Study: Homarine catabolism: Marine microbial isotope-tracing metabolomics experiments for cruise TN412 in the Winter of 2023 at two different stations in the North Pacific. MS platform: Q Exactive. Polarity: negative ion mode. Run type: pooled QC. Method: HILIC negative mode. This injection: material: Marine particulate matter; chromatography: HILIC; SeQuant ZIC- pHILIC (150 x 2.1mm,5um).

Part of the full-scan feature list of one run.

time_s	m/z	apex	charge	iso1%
179	73.016	5.4e4	-	-
180	214.080	1.5e5	-	-
180	139.050	5.3e4	-	-
180	184.007	4.4e4	-	-
181	211.074	6.9e4	-	-
181	199.062	5.4e4	-	-
183	87.008	4.5e4	-	-
183	131.043	4.4e4	-	-
184	125.035	1.7e5	-	-
184	170.996	5.3e4	-	-
184	123.970	5.0e4	-	-
185	61.036	7.3e4	-	-
185	74.993	6.3e4	-	-
185	124.990	6.1e4	-	-
186	61.001	2.8e5	-	-
186	125.071	5.2e4	-	-
187	201.089	4.6e4	-	-
188	61.027	7.0e4	-	-
188	138.030	5.9e4	-	-
188	68.024	5.2e4	-	-
188	526.828	4.5e4	-	-
188	227.105	4.1e4	-	-
189	212.132	5.2e4	-	-
189	654.787	4.3e4	-	-
190	272.019	7.7e4	-	-
190	135.970	7.5e4	-	-
190	78.918	4.8e4	-	-
191	61.017	3.2e5	-	-
191	211.912	8.9e4	-	-
191	311.169	4.6e4	-	-
191	212.240	4.2e4	-	-
192	121.028	4.7e5	-	-
192	683.439	6.1e4	-	-
192	212.235	6.1e4	-	-
193	187.073	4.2e4	-	-
197	182.012	9.4e4	-	-
198	337.906	5.0e4	-	-
198	127.003	5.0e4	-	-
199	209.045	6.1e4	-	-
199	654.787	5.3e4	-	-
200	184.007	4.3e4	-	-
201	771.742	4.8e4	-	-
202	213.074	1.6e5	-	-
202	74.993	4.4e4	-	-
203	140.977	1.7e5	-	-
203	178.026	6.9e4	-	-
203	115.039	5.5e4	-	-
204	293.176	6.1e4	-	-
204	171.138	4.5e4	-	-
204	239.140	4.3e4	-	-
205	484.851	4.4e4	-	-
206	250.036	4.3e4	-	-
207	159.030	4.6e4	-	-
210	61.001	2.5e5	-	-
210	265.130	6.2e4	-	-
210	143.035	5.0e4	-	-
210	283.637	4.5e4	-	-
211	129.055	4.4e4	-	-
211	221.154	4.1e4	-	-
212	771.744	5.6e4	-	-
212	654.786	4.9e4	-	-
214	147.030	5.3e4	-	-
214	109.941	5.3e4	-	-
214	190.943	4.3e4	-	-
215	179.093	4.3e4	-	-
216	249.970	1.4e5	-	-
217	66.017	4.9e4	-	-
217	146.046	4.1e4	-	-
218	61.002	1.9e5	-	-
218	94.040	9.9e4	-	-
218	85.040	6.8e4	-	-
218	73.016	5.3e4	-	-
218	115.050	4.8e4	-	-
218	110.071	4.4e4	-	-
218	76.003	4.4e4	-	-
219	122.035	3.7e5	-	-
219	213.089	1.2e5	-	-
219	125.071	8.2e4	-	-
219	193.073	6.8e4	-	-
219	94.004	6.5e4	-	-
219	229.084	6.4e4	-	-
219	134.046	5.2e4	-	-
219	93.028	4.8e4	-	-
219	218.105	4.7e4	-	-
219	119.048	4.7e4	-	-
219	293.176	4.5e4	-	-
219	116.034	4.4e4	-	-
220	196.910	1.5e5	-	-
220	126.904	6.6e4	-	-
220	212.236	4.6e4	-	-
220	116.933	4.2e4	-	-
222	133.991	7.9e4	-	-
223	61.027	7.7e4	-	-
224	187.073	6.3e4	-	-
224	72.992	4.6e4	-	-
225	170.996	5.4e4	-	-
225	337.906	5.1e4	-	-
225	139.062	4.3e4	-	-
226	214.082	1.2e5	-	-
226	146.054	7.3e4	-	-
226	197.083	4.7e4	-	-
226	311.169	4.5e4	-	-
226	122.054	4.3e4	-	-
230	61.002	1.9e5	-	-
230	129.055	5.8e4	-	-
231	201.089	5.9e4	-	-
231	182.047	4.9e4	-	-
231	224.094	4.2e4	-	-
232	121.059	6.2e4	-	-
233	134.046	7.3e4	-	-
233	83.043	4.8e4	-	-
233	368.384	4.7e4	-	-
234	227.105	4.5e4	-	-
234	164.057	4.2e4	-	-
235	214.080	1.5e5	-	-
235	89.023	6.7e4	-	-
235	116.933	5.6e4	-	-
236	74.993	5.4e4	-	-
236	314.900	5.0e4	-	-
237	87.044	3.3e5	-	-
238	136.990	7.6e4	-	-
238	184.007	6.0e4	-	-
239	72.992	5.4e4	-	-
239	197.083	5.1e4	-	-
239	164.065	5.1e4	-	-
239	453.851	4.6e4	-	-
239	180.077	4.3e4	-	-
240	377.983	5.6e4	-	-
240	300.980	4.5e4	-	-
241	738.759	4.9e4	-	-
243	134.054	6.2e4	-	-
243	212.018	4.9e4	-	-
243	120.043	4.4e4	-	-
244	122.035	3.8e5	-	-
244	95.024	3.4e5	-	-
244	175.062	3.0e5	-	-
244	137.035	2.2e5	-	-
244	114.019	2.0e5	-	-
244	152.046	1.0e5	-	-
244	137.071	7.2e4	-	-
244	191.057	6.8e4	-	-
244	223.074	5.8e4	-	-
244	160.070	4.9e4	-	-
244	132.019	4.7e4	-	-
244	158.054	4.7e4	-	-
244	126.030	4.3e4	-	-
244	215.068	4.3e4	-	-
244	61.017	4.3e5	-	-
244	135.030	9.8e4	-	-
244	61.027	8.3e4	-	-
244	189.089	5.6e4	-	-
244	68.024	4.3e4	-	-
245	201.089	6.9e4	-	-
245	229.084	4.7e4	-	-
245	148.112	4.3e4	-	-
246	174.067	1.3e5	-	-
246	120.019	1.2e5	-	-
246	151.050	7.7e4	-	-
246	187.073	6.9e4	-	-
246	205.073	6.1e4	-	-
246	172.051	5.2e4	-	-
246	252.100	4.4e4	-	-
247	473.283	5.1e4	-	-
247	199.170	4.3e4	-	-
247	212.132	4.3e4	-	-
249	131.061	4.9e4	-	-
250	230.936	4.2e4	-	-
250	227.202	4.1e4	-	-
252	155.035	9.4e4	-	-
252	131.043	6.6e4	-	-
252	96.044	5.9e4	-	-
254	189.078	2.9e5	-	-
254	93.008	2.7e5	-	-
254	149.046	2.6e5	-	-
254	119.060	2.5e5	-	-
254	174.078	1.7e5	-	-
254	158.072	1.6e5	-	-
254	173.046	1.5e5	-	-
254	191.093	1.3e5	-	-
254	166.062	1.2e5	-	-
254	98.035	1.2e5	-	-
254	94.029	1.2e5	-	-
254	125.071	8.5e4	-	-
254	64.018	6.0e4	-	-
254	137.054	5.4e4	-	-
254	108.044	4.4e4	-	-
254	80.916	4.4e4	-	-
255	93.045	1.5e5	-	-
255	187.073	7.4e4	-	-
255	242.105	5.7e4	-	-
255	685.777	5.2e4	-	-
255	160.070	4.9e4	-	-
255	171.138	4.2e4	-	-
256	187.098	4.6e4	-	-
257	235.121	8.5e4	-	-
257	473.282	5.1e4	-	-
257	78.918	4.8e4	-	-
258	85.028	1.7e5	-	-
258	113.035	1.1e5	-	-
258	151.062	9.8e4	-	-
